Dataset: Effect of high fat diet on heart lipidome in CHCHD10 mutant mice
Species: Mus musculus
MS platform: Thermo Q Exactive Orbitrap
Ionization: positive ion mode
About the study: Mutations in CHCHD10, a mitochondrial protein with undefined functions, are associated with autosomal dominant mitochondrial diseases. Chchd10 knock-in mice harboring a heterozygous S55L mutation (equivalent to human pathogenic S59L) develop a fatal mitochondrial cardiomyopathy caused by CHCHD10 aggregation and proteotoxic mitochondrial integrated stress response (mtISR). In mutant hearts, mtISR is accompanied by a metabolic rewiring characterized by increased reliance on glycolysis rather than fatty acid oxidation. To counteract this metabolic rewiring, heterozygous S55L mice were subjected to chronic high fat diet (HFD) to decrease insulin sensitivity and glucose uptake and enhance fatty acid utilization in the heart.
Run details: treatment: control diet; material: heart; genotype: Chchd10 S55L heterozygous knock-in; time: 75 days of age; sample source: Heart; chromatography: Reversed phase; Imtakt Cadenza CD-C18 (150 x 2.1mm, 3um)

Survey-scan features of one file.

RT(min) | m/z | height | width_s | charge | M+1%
21.64 | 779.6578 | 4.6e5 | 15 | - | -
21.64 | 909.7130 | 4.1e5 | 33 | 1 | 85
21.66 | 803.6991 | 5.0e6 | 9 | 1 | 48
21.66 | 693.5424 | 1.9e6 | 9 | 1 | 46
21.66 | 655.5653 | 7.8e5 | 13 | - | -
21.66 | 709.5149 | 5.5e5 | 11 | 1 | 50
21.68 | 798.6809 | 4.6e6 | 9 | 1 | 57
21.68 | 820.6629 | 4.4e6 | 11 | 1 | 50
21.68 | 780.6694 | 1.3e6 | 7 | 1 | 66
21.68 | 874.6521 | 9.4e5 | 13 | 1 | 63
21.68 | 825.6797 | 6.7e5 | 11 | 1 | 55
21.68 | 904.7582 | 6.6e5 | 32 | 1 | 78
21.68 | 867.6625 | 4.7e5 | 14 | - | -
21.68 | 836.6393 | 4.0e5 | 6 | - | -
21.70 | 853.6538 | 4.3e6 | 8 | 1 | 52
21.70 | 838.1817 | 1.4e6 | 7 | - | -
21.70 | 905.6688 | 8.9e5 | 11 | 1 | 54
21.70 | 782.6027 | 5.5e5 | 12 | - | -
21.70 | 930.7751 | 4.8e5 | 31 | 1 | 71
21.70 | 895.6389 | 4.8e5 | 12 | - | -
21.70 | 896.6387 | 4.4e5 | 14 | 1 | 66
21.70 | 938.6329 | 3.6e5 | 7 | - | -
21.70 | 835.1726 | 2.8e5 | 6 | - | -
21.70 | 914.6155 | 2.8e5 | 11 | - | -
21.70 | 838.6204 | 2.6e5 | 8 | - | -
21.70 | 904.5887 | 2.4e5 | 8 | - | -
21.72 | 922.6585 | 2.0e6 | 13 | 1 | 56
21.72 | 760.6200 | 2.0e6 | 9 | 1 | 47
21.72 | 1024.7644 | 6.0e5 | 7 | 1 | 68
21.72 | 652.5358 | 4.6e5 | 18 | - | -
21.72 | 768.6262 | 2.7e5 | 8 | 1 | 72
21.72 | 880.1710 | 2.7e5 | 8 | 2 | 149
21.74 | 363.2888 | 5.5e5 | 10 | - | -
21.74 | 734.6005 | 3.6e5 | 15 | - | -
21.74 | 1007.6361 | 2.6e5 | 13 | - | -
21.76 | 685.5159 | 2.9e6 | 10 | 1 | 45
21.76 | 647.5587 | 2.5e6 | 10 | 1 | 53
21.76 | 467.3727 | 4.2e5 | 11 | - | -
21.76 | 783.6078 | 4.2e5 | 15 | - | -
21.76 | 706.6345 | 3.2e5 | 10 | 1 | 59
21.76 | 790.6682 | 2.8e5 | 15 | - | -
21.78 | 740.6394 | 2.6e6 | 11 | 1 | 54
21.78 | 670.5756 | 1.7e6 | 8 | 1 | 40
21.78 | 676.5861 | 8.8e5 | 8 | 1 | 49
21.78 | 385.2731 | 7.7e5 | 8 | 1 | 25
21.78 | 892.6752 | 6.2e5 | 10 | 1 | 62
21.78 | 681.5424 | 4.1e5 | 8 | 1 | 35
21.78 | 754.5197 | 3.0e5 | 7 | - | -
21.78 | 691.5057 | 2.8e5 | 6 | - | -
21.78 | 786.6340 | 2.6e5 | 19 | - | -
21.78 | 565.5194 | 2.4e5 | 17 | - | -
21.80 | 766.6547 | 4.4e6 | 11 | 1 | 51
21.80 | 626.5713 | 3.0e6 | 10 | 1 | 45
21.80 | 652.5869 | 2.5e6 | 16 | 1 | 42
21.80 | 631.5268 | 2.0e6 | 8 | - | -
21.80 | 646.5765 | 1.4e6 | 14 | 1 | 28
21.80 | 657.5426 | 1.2e6 | 16 | - | -
21.80 | 771.6104 | 1.0e6 | 11 | 1 | 60
21.80 | 651.5316 | 9.7e5 | 17 | - | -
21.80 | 745.5948 | 6.2e5 | 10 | - | -
21.80 | 675.5320 | 5.2e5 | 11 | 1 | 56
21.80 | 493.3882 | 5.0e5 | 11 | 1 | 43
21.80 | 647.5014 | 5.0e5 | 10 | 1 | 41
21.80 | 605.5125 | 5.0e5 | 8 | - | -
21.80 | 828.6906 | 3.8e5 | 8 | - | -
21.80 | 600.5550 | 3.6e5 | 8 | 1 | 46
21.80 | 673.5163 | 2.9e5 | 12 | 1 | 55
21.80 | 327.2889 | 2.7e5 | 13 | - | -
21.80 | 353.3044 | 2.6e5 | 7 | - | -
21.82 | 792.6704 | 2.7e6 | 12 | 1 | 54
21.82 | 666.6384 | 1.7e6 | 10 | 1 | 43
21.82 | 389.3044 | 8.9e5 | 16 | 1 | 25
21.82 | 591.5335 | 7.0e5 | 8 | 1 | 49
21.82 | 688.6206 | 6.1e5 | 10 | 1 | 51
21.82 | 850.6728 | 5.8e5 | 8 | 1 | 49
21.82 | 831.6666 | 3.1e5 | 16 | - | -
21.82 | 617.5495 | 2.9e5 | 14 | 1 | 48
21.84 | 580.6387 | 4.5e6 | 10 | 1 | 43
21.84 | 797.6258 | 6.3e5 | 12 | 1 | 55
21.86 | 784.6649 | 9.1e5 | 12 | 1 | 52
21.88 | 596.5973 | 2.0e6 | 10 | 1 | 44
21.88 | 810.6814 | 6.6e5 | 13 | 1 | 55
21.88 | 721.5731 | 5.1e5 | 12 | 1 | 56
21.88 | 776.6146 | 4.7e5 | 8 | 1 | 45
21.88 | 618.5788 | 4.7e5 | 7 | 1 | 51
21.88 | 824.6134 | 3.4e5 | 10 | 1 | 69
21.88 | 649.6314 | 3.3e5 | 8 | - | -
21.90 | 640.6229 | 1.5e6 | 11 | 1 | 38
21.90 | 802.6313 | 1.2e6 | 10 | 1 | 52
21.90 | 716.6181 | 1.2e6 | 13 | 1 | 51
21.90 | 852.6469 | 8.9e5 | 8 | - | -
21.90 | 714.6039 | 4.9e5 | 8 | 1 | 51
21.90 | 662.6045 | 4.1e5 | 12 | 1 | 51
21.90 | 773.6534 | 3.0e5 | 10 | - | -
21.90 | 719.5593 | 2.4e5 | 6 | - | -
21.92 | 630.5788 | 4.4e6 | 10 | 1 | 27
21.92 | 695.5577 | 4.3e6 | 8 | 1 | 47
21.92 | 672.5921 | 2.0e6 | 12 | 1 | 41
21.92 | 677.5472 | 1.5e6 | 10 | 1 | 47
21.92 | 711.5318 | 9.5e5 | 7 | 1 | 45
21.92 | 660.6293 | 7.1e5 | 8 | 1 | 55
21.92 | 896.7089 | 5.5e5 | 10 | - | -
21.92 | 709.7163 | 4.4e5 | 8 | 1 | 51
21.92 | 682.6103 | 3.9e5 | 8 | 1 | 55
21.92 | 693.5182 | 3.0e5 | 10 | 1 | 43
21.92 | 652.6308 | 2.6e5 | 5 | - | -
21.94 | 655.5662 | 2.3e6 | 8 | 1 | 43
21.94 | 832.6763 | 7.1e5 | 11 | 1 | 48
21.94 | 674.5771 | 3.6e5 | 12 | - | -
21.94 | 756.6700 | 3.4e5 | 10 | 1 | 56
21.94 | 908.7059 | 2.8e5 | 10 | - | -
21.96 | 653.5474 | 2.4e6 | 11 | 1 | 33
21.96 | 648.5917 | 2.1e6 | 10 | 1 | 46
21.96 | 858.6925 | 1.2e6 | 11 | 1 | 53
21.96 | 633.5717 | 5.5e5 | 21 | - | -
21.96 | 797.4539 | 3.3e5 | 7 | 1 | 35
21.96 | 929.7638 | 2.8e5 | 15 | - | -
21.98 | 818.7176 | 3.2e6 | 10 | 1 | 27
21.98 | 902.7432 | 6.3e5 | 16 | 1 | 66
21.98 | 692.6665 | 3.0e5 | 5 | - | -
21.98 | 598.5904 | 2.8e5 | 6 | - | -
22.00 | 794.6853 | 1.9e6 | 8 | 1 | 61
22.00 | 735.7324 | 9.4e5 | 10 | - | -
22.00 | 721.7168 | 7.3e5 | 8 | 1 | 52
22.00 | 850.6543 | 6.8e5 | 8 | 1 | 63
22.00 | 828.6469 | 5.7e5 | 10 | 1 | 60
22.00 | 678.6498 | 5.3e5 | 8 | 1 | 60
22.00 | 628.5523 | 4.3e5 | 11 | - | -
22.00 | 632.6330 | 3.9e5 | 8 | - | -
22.00 | 808.6472 | 3.5e5 | 10 | - | -
22.00 | 907.6995 | 2.9e5 | 14 | - | -
22.00 | 741.5708 | 2.5e5 | 8 | - | -
22.02 | 666.6853 | 1.6e6 | 10 | 1 | 47
22.02 | 851.6961 | 1.0e6 | 10 | 1 | 48
22.02 | 652.6725 | 9.5e5 | 7 | 1 | 53
22.02 | 637.6334 | 5.8e5 | 7 | 1 | 29
22.02 | 679.5614 | 5.7e5 | 20 | - | -
22.02 | 1186.1891 | 3.6e5 | 6 | - | -
22.04 | 1054.8035 | 8.3e5 | 14 | 1 | 67
22.04 | 928.7597 | 4.4e5 | 13 | - | -
22.04 | 782.6854 | 3.5e5 | 17 | 1 | 64
22.04 | 310.3100 | 3.3e5 | 10 | - | -
22.04 | 856.7128 | 2.5e5 | 11 | - | -
22.04 | 387.2887 | 2.5e5 | 24 | - | -
22.06 | 651.6499 | 7.2e5 | 10 | - | -
22.06 | 601.5174 | 6.8e5 | 10 | 1 | 46
22.06 | 885.7126 | 3.4e5 | 12 | - | -
22.06 | 884.7077 | 3.1e5 | 14 | - | -
22.06 | 922.7245 | 2.7e5 | 18 | 1 | 54
22.08 | 1028.7883 | 1.4e6 | 8 | 1 | 68
22.08 | 1033.7428 | 8.1e5 | 10 | 1 | 67
22.08 | 680.5836 | 5.7e5 | 11 | 1 | 58
22.08 | 627.5339 | 5.5e5 | 14 | - | -
22.08 | 1142.8197 | 4.5e5 | 10 | 1 | 66
22.08 | 575.5028 | 4.1e5 | 13 | 1 | 35
22.08 | 1059.7585 | 4.0e5 | 15 | 1 | 72
22.08 | 1147.7751 | 2.6e5 | 8 | 1 | 71
22.08 | 1055.7255 | 2.5e5 | 6 | - | -
22.10 | 687.5317 | 1.4e6 | 11 | 1 | 49
22.10 | 804.6823 | 1.1e6 | 11 | 1 | 54
22.10 | 774.3550 | 8.1e5 | 8 | 1 | 29
22.10 | 758.3817 | 5.1e5 | 7 | 1 | 35
22.10 | 706.5969 | 3.9e5 | 10 | 1 | 54
22.12 | 631.5655 | 4.3e6 | 12 | 1 | 44
22.12 | 367.3201 | 2.8e6 | 8 | 1 | 25
22.12 | 649.5745 | 9.5e5 | 11 | 1 | 49
22.12 | 678.6030 | 4.0e5 | 11 | 1 | 56
22.12 | 756.5353 | 3.7e5 | 8 | - | -
22.14 | 619.5267 | 4.9e6 | 8 | 1 | 44
22.14 | 579.5341 | 4.1e6 | 9 | 1 | 46
22.14 | 661.5158 | 2.9e6 | 9 | 1 | 44
22.14 | 635.5001 | 7.2e5 | 9 | 1 | 36
22.14 | 730.5183 | 6.7e5 | 9 | 1 | 47
22.14 | 911.7284 | 6.2e5 | 20 | 1 | 61
22.14 | 597.5442 | 4.1e5 | 6 | - | -
22.14 | 704.5047 | 3.7e5 | 8 | 1 | 39
22.14 | 1056.8073 | 2.8e5 | 17 | - | -
22.14 | 713.5296 | 2.4e5 | 6 | - | -
22.16 | 313.2731 | 4.0e6 | 9 | 1 | 25
22.16 | 623.5606 | 2.1e6 | 9 | 1 | 45
22.16 | 657.5795 | 1.7e6 | 9 | 1 | 45
22.16 | 753.4270 | 1.5e6 | 9 | 1 | 37
22.16 | 674.6055 | 1.1e6 | 9 | 1 | 45
22.16 | 907.7774 | 8.5e5 | 26 | - | -
22.16 | 594.5805 | 4.2e5 | 35 | 1 | 45
22.16 | 938.7469 | 3.0e5 | 18 | 1 | 67
22.16 | 703.5001 | 2.4e5 | 7 | - | -
22.18 | 603.5319 | 4.6e6 | 9 | 1 | 42
22.18 | 834.5991 | 4.2e6 | 5 | 1 | 50
22.18 | 784.5836 | 4.0e6 | 5 | 1 | 46
22.18 | 836.6134 | 3.2e6 | 5 | 1 | 46
22.18 | 768.5525 | 3.2e6 | 5 | 1 | 48
22.18 | 577.5171 | 2.3e6 | 9 | 1 | 39
22.18 | 792.5515 | 2.0e6 | 5 | 1 | 54
22.18 | 782.5689 | 1.9e6 | 5 | 1 | 55
22.18 | 808.5816 | 1.6e6 | 5 | 1 | 49
22.18 | 734.5684 | 1.5e6 | 7 | - | -
22.18 | 744.5522 | 1.3e6 | 5 | 1 | 47
22.18 | 629.5481 | 1.3e6 | 15 | 1 | 40
22.18 | 598.5761 | 1.2e6 | 13 | 1 | 43
